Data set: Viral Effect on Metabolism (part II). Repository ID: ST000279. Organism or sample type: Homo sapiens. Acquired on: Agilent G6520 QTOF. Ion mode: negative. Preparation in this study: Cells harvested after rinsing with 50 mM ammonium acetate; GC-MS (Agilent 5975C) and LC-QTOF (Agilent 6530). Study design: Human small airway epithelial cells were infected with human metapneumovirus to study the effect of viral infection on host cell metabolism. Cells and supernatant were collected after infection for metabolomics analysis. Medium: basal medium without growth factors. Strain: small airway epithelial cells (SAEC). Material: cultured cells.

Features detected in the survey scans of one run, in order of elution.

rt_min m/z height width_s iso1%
2.71 95.014 1.5e3 53 -
2.73 423.109 3.4e3 60 -
2.73 694.955 3.2e3 26 -
2.73 381.080 1.9e3 16 -
2.73 398.120 1.6e3 8 -
2.73 125.016 1.3e3 13 -
2.75 558.319 2.9e3 7 32
2.75 267.145 1.7e3 21 -
2.75 194.988 1.4e3 53 -
2.75 530.164 1.3e3 14 55
2.75 539.139 1.3e3 15 -
2.76 644.958 3.4e3 16 -
2.76 283.030 2.3e3 32 -
2.76 564.398 2.1e3 7 36
2.76 279.039 2.1e3 35 -
2.76 216.036 2.1e3 14 -
2.76 132.013 1.3e3 34 -
2.76 125.013 1.3e3 15 -
2.78 594.962 2.9e3 27 -
2.80 848.405 3.7e3 9 37
2.80 529.270 1.6e3 4 -
2.80 872.409 1.5e3 9 -
2.80 532.303 1.4e3 8 -
2.80 580.963 1.2e3 31 -
2.81 819.521 3.3e3 7 55
2.81 827.579 2.6e3 9 47
2.81 528.271 2.5e3 7 -
2.81 530.966 1.8e3 27 79
2.81 562.386 1.8e3 7 -
2.83 827.573 2.8e3 9 43
2.83 243.063 2.4e3 40 -
2.83 1139.648 1.8e3 8 57
2.85 326.110 3.8e3 43 21
2.85 1113.635 3.0e3 9 73
2.85 480.969 2.1e3 32 -
2.85 1141.664 1.7e3 8 61
2.85 192.070 1.4e3 94 -
2.85 310.125 1.3e3 16 -
2.85 785.526 1.3e3 8 -
2.88 530.315 3.7e3 4 -
2.88 403.134 1.9e3 60 -
2.88 130.063 1.6e3 25 -
2.88 761.548 1.5e3 13 53
2.90 742.530 3.3e3 18 -
2.90 741.472 3.3e3 9 -
2.90 759.518 2.2e3 9 46
2.90 181.067 1.4e3 15 -
2.91 1087.619 3.4e3 11 69
2.91 453.286 3.1e3 9 30
2.93 806.429 3.6e3 11 -
2.93 777.554 3.0e3 18 -
2.93 504.303 2.6e3 12 -
2.93 1117.661 2.0e3 17 -
2.93 497.313 1.7e3 9 -
2.93 815.397 1.4e3 6 -
2.93 195.049 1.3e3 16 -
2.95 380.976 2.7e3 51 -
2.95 439.273 2.6e3 8 35
2.95 715.470 2.3e3 6 -
2.95 221.023 1.6e3 23 -
2.95 366.238 1.5e3 4 -
2.95 1061.601 1.4e3 16 -
2.95 531.323 1.4e3 11 -
2.96 351.222 3.6e3 10 -
2.96 395.248 3.4e3 10 -
2.96 335.224 2.8e3 9 -
2.96 693.468 2.8e3 17 -
2.96 804.416 2.6e3 12 54
2.96 557.335 2.2e3 10 52
2.96 430.973 2.2e3 46 -
2.98 822.423 3.2e3 15 43
2.98 287.101 1.7e3 18 -
2.98 526.290 1.4e3 12 -
2.98 181.064 1.4e3 7 -
2.98 601.360 1.3e3 13 -
3.00 513.308 4.1e3 11 28
3.00 691.453 3.4e3 14 45
3.00 483.296 1.4e3 11 -
3.00 767.373 1.3e3 9 -
3.01 444.972 2.6e3 33 -
3.01 723.346 2.2e3 9 33
3.01 663.331 1.8e3 8 -
3.03 679.321 2.7e3 8 39
3.03 844.407 1.9e3 14 -
3.03 411.240 1.8e3 6 -
3.05 472.178 3.3e3 35 -
3.05 394.975 2.6e3 43 -
3.05 368.976 2.1e3 9 -
3.05 818.396 1.3e3 14 -
3.05 447.272 1.3e3 20 -
3.06 330.980 3.4e3 42 -
3.06 367.212 3.2e3 9 -
3.06 529.301 1.5e3 11 -
3.06 439.081 1.3e3 38 -
3.08 485.278 3.1e3 11 -
3.08 323.193 3.0e3 4 22
3.08 334.141 1.4e3 6 -
3.08 468.302 1.3e3 9 -
3.10 695.315 2.7e3 8 40
3.10 344.981 2.2e3 43 -
